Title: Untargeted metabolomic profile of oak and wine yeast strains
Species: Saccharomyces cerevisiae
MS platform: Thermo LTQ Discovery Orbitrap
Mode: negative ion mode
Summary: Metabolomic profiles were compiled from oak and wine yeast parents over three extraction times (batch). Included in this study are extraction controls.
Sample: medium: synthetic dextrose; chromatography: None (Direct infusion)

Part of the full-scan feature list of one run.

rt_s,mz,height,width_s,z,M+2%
3,655.245,3.5e5,5,-,-
3,655.128,3.2e5,3,-,-
3,72.785,4.7e4,3,-,-
3,326.568,5.5e4,10,-,-
4,326.593,2.3e5,9,-,-
4,72.791,6.2e4,5,-,-
5,59.050,1.4e5,2,-,-
5,163.774,6.6e4,3,-,-
5,96.970,4.3e5,3,-,-
5,338.989,1.8e5,2,-,-
5,306.077,1.3e5,12,-,-
5,259.022,9.6e4,11,-,-
6,421.226,2.8e5,11,1,-
6,163.862,1.1e5,7,-,-
6,314.864,7.8e4,2,-,-
6,656.053,7.7e4,5,-,-
6,163.997,2.8e4,3,-,-
6,655.212,2.6e5,2,3,-
6,655.419,2.4e5,3,-,-
6,655.048,2.1e5,4,2,-
6,654.907,1.0e5,6,-,-
6,654.853,8.6e4,4,-,-
6,265.148,4.6e4,11,-,-
6,83.014,4.4e4,6,-,-
7,655.987,9.6e4,3,-,-
7,163.924,5.6e4,6,-,-
7,163.988,4.1e4,3,-,-
7,72.859,3.5e4,6,-,-
7,196.286,2.9e4,5,-,-
7,655.766,4.8e5,2,-,-
7,655.657,2.7e5,3,-,-
7,655.726,2.6e5,2,-,-
7,163.950,1.4e5,2,-,-
7,352.833,1.0e5,7,-,-
7,163.915,8.9e4,6,-,-
7,72.868,7.8e4,3,-,-
7,96.958,6.2e4,5,-,-
7,679.678,5.8e4,4,-,-
7,292.895,5.1e4,4,-,-
7,163.974,5.1e4,4,-,-
7,72.857,4.5e4,6,-,-
7,72.870,4.4e4,3,-,-
7,72.866,4.3e4,8,-,-
8,325.184,7.7e4,10,-,-
8,163.805,6.9e4,5,-,-
8,97.960,6.8e4,7,-,-
8,272.089,4.7e4,8,-,-
8,72.854,4.6e4,6,-,-
8,79.958,1.0e6,7,-,-
8,330.851,2.6e5,6,-,-
8,171.139,1.6e5,8,-,-
8,256.236,1.3e5,6,-,-
8,466.773,8.9e4,5,-,-
8,72.814,6.9e4,6,-,-
8,81.954,5.6e4,4,-,-
9,163.827,9.2e4,6,-,-
9,72.768,3.1e4,2,-,-
9,655.161,5.1e5,4,-,-
9,654.879,1.6e5,4,-,-
9,119.035,1.5e5,14,-,-
9,163.789,9.2e4,6,-,-
9,163.782,6.8e4,8,-,-
9,72.786,6.7e4,8,-,-
9,163.766,6.4e4,8,-,-
9,488.754,6.4e4,6,-,-
9,72.780,6.1e4,6,-,-
9,72.800,6.1e4,2,-,-
9,163.741,4.5e4,4,-,-
9,180.060,2.6e4,4,-,-
10,194.928,2.3e6,7,-,-
10,368.807,3.8e5,7,-,-
10,655.121,3.0e5,5,2,-
10,163.776,7.1e4,11,-,-
10,299.259,5.2e4,9,-,-
10,163.713,4.8e4,4,-,-
10,72.771,3.4e4,8,-,-
10,232.883,2.2e6,8,-,-
10,227.202,1.2e6,8,1,-
10,255.233,6.7e5,11,-,-
10,98.956,4.1e5,8,-,-
10,89.025,3.6e5,15,-,-
10,216.910,3.6e5,8,-,-
10,196.923,1.8e5,6,-,-
10,163.847,8.9e4,18,-,-
10,504.729,8.1e4,6,-,-
10,234.883,7.9e4,7,-,-
10,370.804,7.6e4,8,-,-
10,98.965,7.5e4,9,-,-
10,271.228,7.5e4,8,-,-
10,102.056,7.5e4,12,-,-
10,199.170,7.4e4,9,-,-
10,281.248,7.3e4,8,-,-
10,215.033,5.9e4,6,-,-
10,72.794,5.7e4,3,-,-
10,218.905,4.2e4,4,-,-
10,332.847,4.1e4,6,-,-
10,111.009,2.7e4,6,-,-
11,96.960,9.6e6,4,-,-
11,655.329,3.9e5,9,-,-
11,91.040,1.7e5,8,-,-
